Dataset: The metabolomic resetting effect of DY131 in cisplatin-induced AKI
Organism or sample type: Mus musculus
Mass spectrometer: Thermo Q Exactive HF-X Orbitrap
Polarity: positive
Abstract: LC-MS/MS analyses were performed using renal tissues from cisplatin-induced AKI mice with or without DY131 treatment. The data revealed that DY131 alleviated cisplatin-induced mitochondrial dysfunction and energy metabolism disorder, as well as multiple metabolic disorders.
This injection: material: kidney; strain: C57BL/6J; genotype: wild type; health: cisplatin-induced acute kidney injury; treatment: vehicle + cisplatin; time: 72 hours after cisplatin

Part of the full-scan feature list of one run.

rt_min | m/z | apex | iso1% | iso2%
7.27 | 544.1 | 5.1e4 | - | -
7.27 | 158.1 | 4.7e4 | - | -
7.27 | 81.0 | 2.0e4 | - | -
7.29 | 298.1 | 2.7e5 | - | -
7.29 | 286.1 | 7.5e4 | - | -
7.29 | 300.0 | 7.1e4 | - | -
7.29 | 235.1 | 5.0e4 | - | -
7.29 | 359.1 | 3.8e4 | - | -
7.29 | 354.2 | 2.3e4 | - | -
7.30 | 249.1 | 3.0e5 | - | -
7.30 | 288.2 | 9.0e4 | - | -
7.30 | 164.1 | 8.3e4 | - | -
7.30 | 310.2 | 6.6e4 | - | -
7.30 | 342.2 | 4.3e4 | - | -
7.30 | 251.1 | 3.9e4 | - | -
7.32 | 451.1 | 6.3e4 | - | -
7.32 | 332.1 | 4.6e4 | - | -
7.34 | 248.1 | 3.3e5 | - | -
7.34 | 309.1 | 8.2e4 | - | -
7.34 | 331.1 | 5.8e4 | - | -
7.34 | 345.1 | 3.4e4 | - | -
7.34 | 217.1 | 2.6e4 | - | -
7.34 | 192.0 | 1.6e4 | - | -
7.35 | 177.0 | 8.8e4 | - | -
7.35 | 305.1 | 6.6e4 | - | -
7.35 | 391.1 | 3.3e4 | - | -
7.35 | 210.1 | 2.3e4 | - | -
7.35 | 201.1 | 1.6e4 | - | -
7.37 | 363.1 | 9.3e4 | - | -
7.37 | 360.1 | 4.7e4 | - | -
7.37 | 373.1 | 4.3e4 | - | -
7.37 | 395.1 | 3.2e4 | - | -
7.37 | 486.0 | 2.2e4 | - | -
7.37 | 215.1 | 2.2e4 | - | -
7.37 | 244.1 | 2.1e4 | - | -
7.38 | 188.1 | 4.2e5 | - | -
7.38 | 142.0 | 2.1e5 | - | -
7.38 | 153.1 | 7.6e4 | - | -
7.38 | 159.1 | 7.4e4 | - | -
7.38 | 355.1 | 6.0e4 | - | -
7.38 | 212.2 | 5.5e4 | - | -
7.38 | 131.1 | 4.8e4 | - | -
7.38 | 328.2 | 3.5e4 | - | -
7.38 | 552.2 | 3.1e4 | - | -
7.38 | 103.1 | 2.4e4 | - | -
7.38 | 211.1 | 1.8e4 | - | -
7.38 | 482.1 | 1.2e4 | - | -
7.40 | 276.1 | 4.0e5 | 11 | 14
7.40 | 582.1 | 1.9e5 | - | -
7.40 | 575.1 | 1.2e5 | - | -
7.40 | 403.2 | 5.8e4 | - | -
7.40 | 209.2 | 4.2e4 | - | -
7.40 | 295.1 | 3.9e4 | - | -
7.40 | 287.1 | 3.6e4 | - | -
7.40 | 177.1 | 3.2e4 | - | -
7.40 | 193.0 | 2.0e4 | - | -
7.40 | 179.1 | 1.9e4 | - | -
7.40 | 408.2 | 1.6e4 | - | -
7.41 | 508.1 | 1.4e5 | 19 | -
7.41 | 365.2 | 1.2e5 | - | -
7.41 | 238.1 | 1.2e5 | - | -
7.41 | 810.1 | 7.2e4 | - | -
7.41 | 191.1 | 7.0e4 | - | -
7.41 | 274.1 | 4.7e4 | - | -
7.41 | 200.1 | 3.4e4 | - | -
7.41 | 322.2 | 1.6e4 | - | -
7.41 | 307.1 | 1.5e4 | - | -
7.43 | 348.1 | 2.4e5 | - | -
7.43 | 388.2 | 3.8e4 | - | -
7.43 | 374.1 | 3.5e4 | - | -
7.43 | 397.1 | 3.3e4 | - | -
7.43 | 518.1 | 2.6e4 | - | -
7.45 | 500.1 | 2.0e5 | 15 | -
7.45 | 420.1 | 2.9e4 | - | -
7.45 | 107.1 | 2.6e4 | - | -
7.46 | 285.1 | 2.4e5 | - | -
7.46 | 389.2 | 1.4e5 | - | -
7.46 | 289.2 | 1.4e5 | - | -
7.46 | 113.0 | 9.5e4 | - | -
7.48 | 310.2 | 3.4e5 | 14 | -
7.48 | 467.0 | 1.0e5 | - | -
7.48 | 360.1 | 7.1e4 | - | -
7.48 | 299.2 | 6.3e4 | - | -
7.48 | 256.3 | 6.2e4 | - | -
7.48 | 81.0 | 2.5e4 | - | -
7.48 | 274.1 | 2.2e4 | - | -
7.48 | 425.1 | 2.1e4 | - | -
7.48 | 161.1 | 1.7e4 | - | -
7.48 | 198.1 | 1.6e4 | - | -
7.48 | 324.1 | 1.4e4 | - | -
7.49 | 426.0 | 3.7e5 | - | -
7.49 | 370.1 | 3.4e5 | - | -
7.49 | 264.0 | 2.6e5 | 13 | -
7.49 | 468.1 | 2.3e5 | 23 | -
7.49 | 184.1 | 2.2e5 | - | -
7.49 | 83.1 | 2.2e5 | - | -
7.49 | 412.1 | 2.1e5 | - | -
7.49 | 225.2 | 1.2e5 | - | -
7.49 | 338.1 | 1.0e5 | - | -
7.49 | 559.1 | 9.2e4 | - | -
7.49 | 380.1 | 8.4e4 | - | -
7.49 | 530.1 | 7.5e4 | - | -
7.49 | 386.0 | 5.2e4 | - | -
7.49 | 303.1 | 4.6e4 | - | -
7.49 | 392.0 | 4.4e4 | - | -
7.49 | 600.3 | 4.1e4 | - | -
7.49 | 271.1 | 3.1e4 | - | -
7.49 | 200.1 | 2.8e4 | - | -
7.49 | 151.1 | 2.8e4 | - | -
7.51 | 262.1 | 4.2e5 | - | -
7.51 | 143.1 | 3.0e5 | - | -
7.51 | 255.1 | 1.7e5 | - | -
7.51 | 695.1 | 1.4e5 | - | -
7.51 | 282.1 | 1.0e5 | - | -
7.51 | 223.1 | 8.0e4 | - | -
7.51 | 233.1 | 7.6e4 | - | -
7.51 | 450.1 | 5.4e4 | - | -
7.51 | 272.1 | 2.8e4 | - | -
7.51 | 269.1 | 2.2e4 | - | -
7.53 | 298.1 | 2.3e5 | - | -
7.53 | 346.2 | 6.6e4 | - | -
7.53 | 839.1 | 2.3e4 | - | -
7.54 | 235.1 | 4.1e5 | 12 | -
7.54 | 153.1 | 8.4e4 | - | -
7.54 | 565.1 | 7.1e4 | - | -
7.54 | 314.1 | 4.5e4 | - | -
7.54 | 218.1 | 3.6e4 | - | -
7.54 | 317.1 | 3.1e4 | - | -
7.56 | 195.0 | 2.4e5 | - | -
7.56 | 168.1 | 2.3e5 | - | -
7.56 | 288.3 | 1.9e5 | 22 | -
7.56 | 405.0 | 1.5e5 | - | -
7.56 | 304.0 | 1.3e5 | - | -
7.56 | 310.1 | 8.2e4 | - | -
7.56 | 257.0 | 5.8e4 | - | -
7.56 | 498.1 | 4.0e4 | - | -
7.56 | 292.0 | 3.9e4 | - | -
7.56 | 275.1 | 3.6e4 | - | -
7.56 | 175.1 | 1.6e4 | - | -
7.57 | 96.0 | 3.4e5 | - | -
7.57 | 126.1 | 2.3e5 | - | -
7.57 | 508.1 | 1.4e5 | 15 | -
7.57 | 630.1 | 1.3e5 | - | -
7.57 | 427.0 | 8.7e4 | - | -
7.57 | 263.0 | 5.9e4 | - | -
7.57 | 228.2 | 3.7e4 | - | -
7.57 | 251.0 | 3.3e4 | - | -
7.57 | 536.2 | 1.7e4 | - | -
7.59 | 261.1 | 3.1e5 | - | -
7.59 | 181.2 | 3.0e4 | - | -
7.60 | 336.1 | 6.1e4 | - | -
7.60 | 220.1 | 2.0e4 | - | -
7.62 | 364.1 | 3.5e5 | - | -
7.62 | 234.1 | 1.9e5 | - | -
7.62 | 143.1 | 1.7e5 | - | -
7.62 | 382.1 | 7.2e4 | - | -
7.62 | 542.1 | 5.3e4 | - | -
7.62 | 428.0 | 3.0e4 | - | -
7.62 | 408.2 | 2.7e4 | - | -
7.62 | 524.1 | 2.6e4 | - | -
7.62 | 564.1 | 2.0e4 | - | -
7.62 | 376.1 | 1.9e4 | - | -
7.63 | 359.0 | 6.5e4 | - | -
7.63 | 400.1 | 1.7e4 | - | -
7.65 | 335.1 | 1.4e5 | - | -
7.65 | 338.1 | 8.2e4 | - | -
7.65 | 260.1 | 5.2e4 | - | -
7.65 | 232.1 | 3.7e4 | - | -
7.65 | 304.2 | 2.4e4 | - | -
7.65 | 324.2 | 1.7e4 | - | -
7.66 | 493.1 | 8.4e4 | - | -
7.66 | 369.0 | 5.8e4 | - | -
7.66 | 842.1 | 2.7e4 | - | -
7.66 | 185.1 | 2.5e4 | - | -
7.66 | 253.0 | 2.0e4 | - | -
7.66 | 198.1 | 1.6e4 | - | -
7.66 | 250.1 | 1.5e4 | - | -
7.68 | 375.1 | 1.6e5 | - | -
7.68 | 233.1 | 8.5e4 | - | -
7.68 | 200.1 | 3.4e4 | - | -
7.68 | 436.1 | 2.8e4 | - | -
7.68 | 107.1 | 2.3e4 | - | -
7.70 | 325.0 | 3.1e5 | 9 | 11
7.70 | 319.1 | 1.4e5 | - | -
7.70 | 266.1 | 1.0e5 | - | -
7.70 | 287.1 | 3.5e4 | - | -
7.70 | 191.1 | 2.8e4 | - | -
7.70 | 207.1 | 2.3e4 | - | -
7.70 | 454.1 | 2.2e4 | - | -
7.70 | 453.1 | 2.2e4 | - | -
7.71 | 265.0 | 2.4e5 | - | -
7.71 | 341.0 | 1.3e5 | - | -
7.71 | 324.0 | 1.1e5 | - | -
7.71 | 420.2 | 1.1e5 | - | -
7.71 | 268.1 | 5.8e4 | - | -
7.71 | 199.1 | 4.4e4 | - | -
7.71 | 441.1 | 4.0e4 | - | -
7.71 | 227.2 | 2.5e4 | - | -
7.71 | 189.0 | 2.2e4 | - | -
7.73 | 204.1 | 2.7e5 | - | -
